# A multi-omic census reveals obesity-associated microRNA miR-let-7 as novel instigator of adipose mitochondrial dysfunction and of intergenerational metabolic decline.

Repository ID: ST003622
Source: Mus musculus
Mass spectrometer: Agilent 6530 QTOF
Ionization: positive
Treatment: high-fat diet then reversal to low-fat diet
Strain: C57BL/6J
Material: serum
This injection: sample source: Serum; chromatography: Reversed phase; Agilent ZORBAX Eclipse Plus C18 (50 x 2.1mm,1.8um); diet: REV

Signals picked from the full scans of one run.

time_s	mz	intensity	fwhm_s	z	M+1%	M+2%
122	316.138	2.5e3	4	-	-	-
122	234.133	1.3e3	3	-	-	-
122	174.123	1.0e3	3	-	-	-
122	198.002	6.9e2	11	-	-	-
122	156.063	6.9e2	3	-	-	-
122	182.082	2.0e3	6	-	-	-
122	144.062	9.5e2	12	-	-	-
122	195.991	9.2e2	4	-	-	-
122	133.930	7.1e2	3	-	-	-
122	174.034	6.9e2	7	-	-	-
122	140.962	6.7e2	4	-	-	-
123	223.068	2.5e3	2	-	-	-
123	179.991	2.1e3	6	-	-	-
123	124.087	8.1e2	8	-	-	-
123	277.147	7.0e2	4	-	-	-
123	142.963	8.2e2	3	-	-	-
124	186.075	1.7e3	2	-	-	-
124	123.056	6.8e2	6	-	-	-
124	146.072	6.7e2	7	-	-	-
124	147.075	1.4e3	13	-	-	-
124	184.056	9.9e2	3	-	-	-
124	196.100	8.5e2	4	-	-	-
124	924.015	1.4e3	63	-	-	-
125	87.044	3.2e3	3	-	-	-
125	274.132	1.7e3	3	-	-	-
125	85.029	7.5e2	6	-	-	-
125	149.019	2.0e3	3	-	-	-
125	274.130	2.0e3	3	-	-	-
125	127.037	1.9e3	5	-	-	-
125	233.060	1.9e3	3	-	-	-
125	185.041	1.2e3	5	-	-	-
125	241.026	1.1e3	3	-	-	-
125	128.070	7.3e2	5	-	-	-
125	200.001	2.3e3	3	-	-	-
125	295.157	1.8e3	5	-	-	-
125	329.009	1.8e3	2	-	-	-
125	105.056	1.2e3	3	-	-	-
125	247.045	7.0e2	4	-	-	-
125	201.006	6.7e2	3	-	-	-
126	313.040	2.3e3	4	-	-	-
126	273.156	2.1e3	5	-	-	-
126	216.046	1.0e3	3	-	-	-
126	59.052	9.5e2	4	-	-	-
126	225.001	8.8e2	3	-	-	-
126	154.972	9.3e2	6	-	-	-
126	144.062	9.0e2	3	-	-	-
126	183.984	6.9e2	6	-	-	-
127	136.049	2.1e3	2	-	-	-
127	223.987	1.1e3	4	-	-	-
127	311.051	9.3e2	5	-	-	-
127	289.069	1.6e3	3	-	-	-
127	243.095	3.0e3	4	-	-	-
128	443.128	2.1e3	3	1	26	-
128	511.176	1.7e3	2	-	-	-
128	574.159	1.7e3	3	-	-	-
128	194.119	7.8e2	4	-	-	-
128	186.075	9.0e2	2	-	-	-
128	419.313	6.9e2	7	-	-	-
128	96.959	6.6e2	3	-	-	-
129	575.127	2.9e3	4	1	33	18
129	159.024	2.0e3	3	-	-	-
129	382.149	9.3e2	3	-	-	-
129	130.967	7.7e2	4	-	-	-
129	140.962	7.5e2	3	-	-	-
129	369.014	1.6e3	3	-	-	-
129	374.166	1.1e3	4	-	-	-
129	353.040	1.0e3	3	-	-	-
129	154.968	1.1e3	6	-	-	-
129	142.960	9.5e2	18	-	-	-
129	175.116	7.9e2	2	-	-	-
129	562.165	7.2e2	1	-	-	-
130	404.130	2.8e3	5	1	32	-
130	110.009	1.3e3	5	-	-	-
130	230.156	9.3e2	4	-	-	-
130	922.337	1.0e3	3	-	-	-
130	194.119	9.6e2	8	-	-	-
131	234.133	1.5e3	3	-	-	-
131	124.086	7.8e2	4	-	-	-
131	174.955	9.7e2	8	-	-	-
131	308.046	9.0e2	2	-	-	-
131	146.068	8.8e2	4	-	-	-
131	186.073	8.8e2	2	-	-	-
131	184.984	7.6e2	14	-	-	-
132	147.048	2.9e3	2	-	-	-
132	147.072	1.7e3	5	-	-	-
132	943.991	1.4e3	25	-	-	-
132	265.020	7.0e2	3	-	-	-
132	223.992	1.1e3	4	-	-	-
132	90.509	9.0e2	4	-	-	-
132	174.958	7.6e2	3	-	-	-
133	156.048	1.4e3	3	-	-	-
133	132.194	9.9e2	7	-	-	-
133	183.986	8.4e2	6	-	-	-
133	326.090	7.7e2	3	-	-	-
133	339.154	7.1e2	4	-	-	-
133	136.050	2.8e3	4	-	-	-
133	110.012	1.4e3	5	-	-	-
133	147.110	8.7e2	5	-	-	-
133	68.994	1.0e3	4	-	-	-
133	69.034	7.0e2	4	-	-	-
134	153.066	3.7e3	3	1	18	-
134	203.053	1.8e3	6	-	-	-
134	127.038	1.3e3	5	-	-	-
134	216.045	1.3e3	3	-	-	-
134	149.019	2.9e3	3	-	-	-
134	266.025	8.6e2	3	-	-	-
134	167.013	1.5e3	16	-	-	-
134	189.006	1.2e3	3	-	-	-
134	188.052	1.0e3	3	-	-	-
134	224.996	8.6e2	2	-	-	-
134	168.063	8.2e2	3	-	-	-
134	241.027	7.9e2	3	-	-	-
135	240.121	1.3e3	4	-	-	-
135	85.029	8.2e2	6	-	-	-
135	101.077	8.0e2	7	-	-	-
135	130.045	8.6e2	2	-	-	-
135	144.098	7.0e2	4	-	-	-
135	117.054	7.2e2	6	-	-	-
136	158.962	2.7e3	22	-	-	-
136	124.086	1.1e3	19	-	-	-
136	223.990	9.6e2	2	-	-	-
136	205.055	8.6e2	2	-	-	-
136	158.966	2.2e3	2	-	-	-
136	249.126	9.1e2	3	-	-	-
136	172.957	2.3e3	36	-	-	-
136	144.057	1.0e3	3	-	-	-
136	241.153	8.7e2	9	-	-	-
137	159.063	1.0e3	5	-	-	-
137	163.059	6.9e2	11	-	-	-
137	257.969	6.8e2	3	-	-	-
137	159.968	7.1e2	11	-	-	-
137	419.314	7.2e2	12	-	-	-
138	156.044	1.1e3	6	-	-	-
138	260.147	9.1e2	2	-	-	-
138	60.046	7.7e2	22	-	-	-
138	96.960	7.3e2	7	-	-	-
138	101.080	9.6e2	4	-	-	-
138	171.993	7.4e2	2	-	-	-
138	135.102	1.9e3	3	-	-	-
138	157.084	1.5e3	3	-	-	-
138	129.056	8.2e2	4	-	-	-
138	180.991	8.0e2	7	-	-	-
138	269.094	8.0e2	3	-	-	-
139	117.090	9.8e2	4	-	-	-
139	204.121	1.2e3	2	-	-	-
139	186.076	9.4e2	9	-	-	-
139	386.131	7.0e2	2	-	-	-
139	370.159	4.2e3	3	-	-	-
139	144.061	8.3e2	8	-	-	-
140	243.135	3.2e3	3	-	-	-
140	268.103	1.7e3	7	-	-	-
140	147.074	1.0e3	9	-	-	-
140	235.092	1.0e3	3	-	-	-
140	207.985	9.3e2	8	-	-	-
140	330.165	7.9e2	2	-	-	-
140	119.089	6.9e2	5	-	-	-
140	137.050	1.1e3	3	-	-	-
140	371.161	7.6e2	2	-	-	-
141	221.092	4.3e3	3	-	-	-
141	223.991	1.1e3	5	-	-	-
141	959.963	8.7e2	6	-	-	-
141	153.053	8.5e2	2	-	-	-
141	121.139	3.6e3	4	-	-	-
141	486.058	7.2e2	3	-	-	-
141	144.100	1.6e3	3	-	-	-
141	139.964	1.1e3	10	-	-	-
141	183.988	8.5e2	8	-	-	-
142	274.126	2.8e3	3	-	-	-
142	291.073	1.5e3	6	-	-	-
142	124.088	7.1e2	2	-	-	-
142	178.123	1.1e3	14	-	-	-
142	186.074	8.9e2	5	-	-	-
142	194.119	8.7e2	5	-	-	-
142	140.965	7.1e2	2	-	-	-
142	294.151	8.8e2	3	-	-	-
142	175.118	7.3e2	6	-	-	-
143	162.111	9.4e2	7	-	-	-
143	149.018	2.5e3	4	-	-	-
143	136.051	2.4e3	15	-	-	-
143	233.060	1.9e3	3	-	-	-
143	216.046	1.8e3	4	-	-	-
143	113.963	1.0e3	6	-	-	-
143	266.029	9.8e2	2	-	-	-
143	151.033	7.1e2	5	-	-	-
143	188.050	1.8e3	4	-	-	-
143	225.001	1.2e3	3	-	-	-
144	223.990	8.8e2	3	-	-	-
144	219.030	7.5e2	4	-	-	-
145	127.039	1.3e3	6	-	-	-
145	262.164	9.1e2	2	-	-	-
145	184.988	8.7e2	4	-	-	-
145	924.014	1.5e3	63	-	-	-
145	224.129	1.2e3	17	-	-	-
145	162.113	8.4e2	2	-	-	-
145	133.927	7.0e2	5	-	-	-
146	159.966	7.9e2	6	-	-	-
146	186.078	9.5e2	7	-	-	-
146	197.999	7.1e2	4	-	-	-
146	160.077	2.1e3	3	-	-	-
146	146.075	9.4e2	3	-	-	-
